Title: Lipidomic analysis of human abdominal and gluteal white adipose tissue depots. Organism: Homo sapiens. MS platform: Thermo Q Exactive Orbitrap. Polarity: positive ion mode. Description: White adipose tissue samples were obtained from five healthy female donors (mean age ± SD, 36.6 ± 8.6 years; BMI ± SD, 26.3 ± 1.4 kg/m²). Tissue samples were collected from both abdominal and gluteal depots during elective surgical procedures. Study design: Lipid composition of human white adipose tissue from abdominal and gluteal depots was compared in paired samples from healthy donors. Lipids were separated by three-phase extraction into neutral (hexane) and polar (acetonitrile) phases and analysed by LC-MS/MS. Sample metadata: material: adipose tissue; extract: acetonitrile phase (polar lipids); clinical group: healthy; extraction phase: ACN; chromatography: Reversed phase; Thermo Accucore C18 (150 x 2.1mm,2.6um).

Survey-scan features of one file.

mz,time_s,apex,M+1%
837.737,1308,6.0e4,-
516.392,1308,5.0e4,-
411.120,1314,7.9e4,-
670.563,1314,5.6e4,-
571.430,1314,5.2e4,-
871.716,1316,5.0e5,60
855.830,1319,6.8e4,-
729.521,1319,6.1e4,-
336.239,1319,5.1e4,-
391.342,1319,4.9e4,-
289.178,1319,4.7e4,-
372.167,1322,5.9e4,-
270.316,1322,5.1e4,-
774.275,1322,4.9e4,-
255.979,1324,5.9e4,-
864.804,1327,1.6e5,-
699.598,1327,5.3e4,-
267.232,1327,5.0e4,-
601.473,1327,4.8e4,-
286.908,1327,4.7e4,-
845.701,1330,1.0e5,-
261.093,1330,5.5e4,-
761.222,1330,5.2e4,-
637.469,1332,4.4e4,-
290.867,1335,4.8e4,-
895.775,1338,1.4e5,-
303.159,1338,5.4e4,-
613.561,1338,4.6e4,-
557.865,1340,5.1e4,-
312.254,1340,4.8e4,-
843.743,1343,1.2e5,61
846.487,1343,4.3e4,-
326.343,1343,4.1e4,-
838.787,1345,1.3e5,67
448.352,1345,5.5e4,-
675.416,1345,5.3e4,-
359.860,1345,5.1e4,-
461.328,1345,5.0e4,-
264.929,1345,4.6e4,-
869.759,1348,1.4e5,57
